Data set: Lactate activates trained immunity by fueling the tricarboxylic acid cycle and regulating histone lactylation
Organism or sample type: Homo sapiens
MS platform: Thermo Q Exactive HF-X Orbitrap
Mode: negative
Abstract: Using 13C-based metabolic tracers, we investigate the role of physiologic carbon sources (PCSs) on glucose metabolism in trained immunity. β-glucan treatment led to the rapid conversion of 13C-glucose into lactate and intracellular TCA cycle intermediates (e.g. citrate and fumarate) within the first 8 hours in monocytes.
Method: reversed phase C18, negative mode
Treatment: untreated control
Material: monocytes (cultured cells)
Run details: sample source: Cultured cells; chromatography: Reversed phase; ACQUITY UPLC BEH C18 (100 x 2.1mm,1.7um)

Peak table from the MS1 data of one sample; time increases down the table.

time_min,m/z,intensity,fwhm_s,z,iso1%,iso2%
7.94,414.197,5.7e3,7,-,-,-
7.94,612.256,3.1e3,2,-,-,-
7.94,630.205,2.8e3,4,-,-,-
7.94,640.234,1.5e4,3,1,28,35
7.94,410.249,5.8e3,6,-,-,-
7.94,644.246,5.3e3,4,1,38,-
7.94,558.250,5.2e3,3,1,52,-
7.94,435.204,3.3e3,5,-,-,-
7.94,441.191,3.0e3,8,-,-,-
7.94,478.228,2.8e3,3,-,-,-
7.94,621.248,2.7e3,4,-,-,-
7.94,580.233,2.3e3,2,-,-,-
7.94,557.297,2.0e3,2,-,-,-
7.94,515.226,1.8e3,11,-,-,-
7.95,436.199,5.8e3,4,-,-,-
7.95,425.175,4.0e3,4,1,36,45
7.95,452.194,2.3e3,4,-,-,-
7.95,425.195,2.3e3,10,-,-,-
7.95,618.308,1.8e3,13,-,-,-
7.95,474.238,1.8e3,9,-,-,-
7.96,409.180,8.2e3,9,1,33,35
7.96,439.235,1.4e4,4,1,24,-
7.97,456.225,1.0e4,4,1,22,-
7.97,532.269,4.7e3,9,-,-,-
7.97,411.276,3.9e3,4,1,31,-
7.97,454.228,3.2e3,5,-,-,-
7.97,554.319,2.9e3,3,-,-,-
7.97,426.969,2.4e3,3,-,-,-
7.98,429.206,1.8e4,4,1,24,30
7.98,509.172,3.2e3,4,-,-,-
7.98,433.208,2.3e3,4,-,-,-
7.98,615.114,2.0e3,4,-,-,-
7.98,493.318,1.8e3,4,-,-,-
7.98,515.186,7.3e3,4,-,-,-
7.98,464.303,4.8e3,3,1,29,-
7.98,479.136,3.9e3,5,-,-,-
7.98,443.186,2.8e3,7,-,-,-
7.98,403.231,2.6e3,10,-,-,-
7.98,415.200,1.8e3,9,-,-,-
7.98,555.198,1.8e3,4,-,-,-
7.99,396.201,6.9e3,4,-,-,-
7.99,469.181,6.3e3,5,-,-,-
7.99,431.267,5.6e3,4,1,35,-
7.99,637.323,4.4e3,8,-,-,-
7.99,537.168,4.0e3,4,1,28,-
7.99,411.149,3.9e3,4,1,23,-
7.99,547.123,3.4e3,4,-,-,-
7.99,623.187,2.8e3,8,-,-,-
7.99,437.097,2.8e3,4,-,-,-
7.99,505.157,2.6e3,4,-,-,-
7.99,583.175,2.5e3,4,-,-,-
7.99,527.139,2.2e3,4,-,-,-
8.00,401.120,2.7e3,4,-,-,-
8.00,643.501,2.5e3,4,-,-,-
8.00,576.258,2.2e3,7,-,-,-
8.00,574.271,1.8e3,4,-,-,-
8.00,437.170,3.9e3,4,-,-,-
8.00,533.214,1.8e3,6,-,-,-
8.01,449.175,3.3e3,3,1,40,-
8.01,406.233,2.4e3,3,-,-,-
8.01,415.181,2.4e3,3,-,-,-
8.01,435.217,1.8e3,12,-,-,-
8.02,459.204,1.1e4,4,1,28,-
8.02,400.919,2.1e3,6,-,-,-
8.02,595.255,1.1e4,4,1,33,-
8.02,394.918,7.6e3,44,-,-,-
8.02,474.903,2.7e3,24,-,-,-
8.02,452.877,2.6e3,20,-,-,-
8.02,413.104,2.5e3,5,-,-,-
8.02,398.903,2.2e3,8,-,-,-
8.03,397.225,8.8e3,5,1,20,-
8.03,568.845,5.5e3,24,-,-,-
8.03,470.223,3.8e3,5,1,32,-
8.03,443.168,2.0e3,8,-,-,-
8.03,531.297,2.0e3,3,-,-,-
8.03,482.223,2.0e3,8,-,-,-
8.03,520.864,1.9e3,4,-,-,-
8.04,413.192,6.2e3,14,-,-,-
8.04,604.329,1.8e3,3,-,-,-
8.05,483.153,5.7e3,9,1,34,-
8.05,505.135,2.8e3,4,-,-,-
8.05,498.228,2.1e3,4,-,-,-
8.06,604.291,9.9e3,9,1,31,-
8.06,428.214,2.6e3,5,-,-,-
8.06,494.196,1.8e3,4,-,-,-
8.06,516.238,1.6e4,5,1,30,7
8.06,636.319,1.2e4,10,-,-,-
8.06,517.318,2.8e3,2,-,-,-
8.06,464.212,2.6e3,8,1,50,-
8.06,498.218,2.2e3,4,-,-,-
8.06,479.176,2.0e3,5,-,-,-
8.07,638.335,3.8e3,5,-,-,-
8.08,548.264,1.6e4,4,1,27,-
8.08,534.843,4.0e3,29,-,-,-
8.08,495.199,4.0e3,9,-,-,-
8.08,437.292,3.4e3,4,-,-,-
8.08,496.275,3.3e3,4,1,44,-
8.09,473.270,6.4e3,7,1,30,-
8.09,550.280,4.6e3,8,1,30,-
8.09,445.183,4.5e3,5,1,26,-
8.09,515.123,4.1e3,3,-,-,-
8.09,427.034,3.6e3,3,-,-,-
8.09,487.194,3.5e3,5,-,-,-
8.09,409.109,2.3e3,3,-,-,-
8.09,429.031,2.2e3,3,-,-,-
8.09,458.880,2.1e3,8,-,-,-
8.09,583.111,1.8e3,2,-,-,-
8.10,502.898,3.8e3,24,-,-,-
8.10,610.282,2.7e3,6,-,-,-
8.10,602.276,2.4e3,4,-,-,-
8.10,394.186,2.4e3,5,-,-,-
8.10,641.485,2.3e3,4,-,-,-
8.10,404.266,6.9e3,4,-,-,-
8.10,600.260,3.6e3,5,-,-,-
8.10,616.255,2.4e3,10,-,-,-
8.10,578.254,2.2e3,3,-,-,-
8.10,394.272,1.8e3,11,-,-,-
8.11,472.254,3.8e3,3,-,-,-
8.11,515.303,2.7e3,5,-,-,-
8.12,540.241,1.8e3,3,-,-,-
8.13,594.307,8.4e3,4,1,27,-
8.13,506.253,5.0e3,4,-,-,-
8.13,643.134,3.0e3,5,-,-,-
8.13,449.151,2.5e3,3,-,-,-
8.13,520.197,2.1e3,6,-,-,-
8.13,441.206,1.9e3,11,-,-,-
8.14,577.161,6.4e3,15,1,32,-
8.14,433.208,6.2e3,6,-,-,-
8.14,397.205,4.2e3,6,-,-,-
8.14,489.209,3.6e3,6,1,31,-
8.14,499.142,3.5e3,6,-,-,-
8.14,604.329,2.8e3,3,-,-,-
8.14,627.392,2.7e3,7,-,-,-
8.14,621.153,2.6e3,3,-,-,-
8.14,618.308,1.9e3,7,-,-,-
8.14,626.277,1.8e3,9,-,-,-
8.14,411.149,1.0e4,6,1,25,-
8.14,479.136,9.9e3,5,1,29,-
8.14,547.123,9.2e3,6,1,24,-
8.14,401.194,6.2e3,6,-,-,-
8.14,452.210,5.9e3,6,1,27,-
8.14,441.186,4.9e3,4,-,-,-
8.14,464.189,4.4e3,6,-,-,-
8.14,642.308,4.1e3,7,1,35,-
8.14,586.281,3.4e3,5,-,-,-
8.14,459.152,3.0e3,6,-,-,-
8.14,604.424,2.7e3,3,-,-,-
8.14,549.166,2.6e3,6,-,-,-
8.14,395.185,2.5e3,6,-,-,-
8.14,634.305,2.5e3,2,-,-,-
8.14,537.095,2.5e3,5,-,-,-
8.14,595.128,2.4e3,8,-,-,-
8.14,605.083,2.3e3,6,-,-,-
8.14,532.176,2.2e3,6,-,-,-
8.14,491.226,2.2e3,7,-,-,-
8.14,635.169,2.0e3,5,-,-,-
8.14,463.173,1.8e3,4,-,-,-
8.15,643.501,1.5e4,6,1,48,11
8.15,537.168,1.4e4,7,1,26,-
8.15,437.170,1.1e4,7,1,23,30
8.15,583.175,8.8e3,7,1,26,-
8.15,615.114,7.8e3,6,1,33,-
8.15,401.120,7.8e3,6,1,22,33
8.15,505.157,6.9e3,5,1,30,-
8.15,437.097,6.5e3,7,1,25,72
8.15,517.318,6.2e3,4,1,40,-
8.15,399.216,5.3e3,31,-,-,-
8.15,431.173,3.3e3,6,1,42,-
8.15,546.248,2.7e3,4,-,-,-
8.15,589.131,2.5e3,4,-,-,-
8.15,420.210,2.5e3,6,-,-,-
8.15,452.152,2.0e3,4,-,-,-
8.15,567.132,2.0e3,5,-,-,-
8.16,645.438,6.4e3,5,1,51,-
8.16,498.227,6.1e3,4,1,34,-
8.16,453.155,4.8e3,6,1,27,-
8.16,623.457,4.8e3,5,-,-,-
8.16,470.184,4.7e3,6,-,-,-
8.16,423.238,3.6e3,5,-,-,-
8.16,481.211,3.2e3,8,-,-,-
8.16,587.265,3.0e3,4,-,-,-
8.16,507.289,2.7e3,4,-,-,-
8.16,431.267,2.6e3,4,-,-,-
8.16,510.176,2.5e3,5,-,-,-
8.16,395.203,2.5e3,4,-,-,-
8.16,575.145,2.9e3,8,-,-,-
8.16,552.237,2.9e3,4,-,-,-
8.16,469.107,2.2e3,8,-,-,-
8.16,530.253,2.0e3,8,-,-,-
8.16,426.234,1.9e3,4,-,-,-
8.18,392.253,9.0e3,9,-,-,-
8.18,441.133,2.2e3,4,-,-,-
8.18,447.262,1.8e3,6,-,-,-
8.18,480.207,1.2e4,7,-,-,-
8.18,592.247,6.2e3,13,-,-,-
8.18,494.223,4.4e3,4,-,-,-
8.18,417.191,3.3e3,4,-,-,-
8.18,594.244,2.7e3,19,-,-,-
8.18,452.924,2.2e3,2,-,-,-
8.20,429.187,2.6e3,10,-,-,-
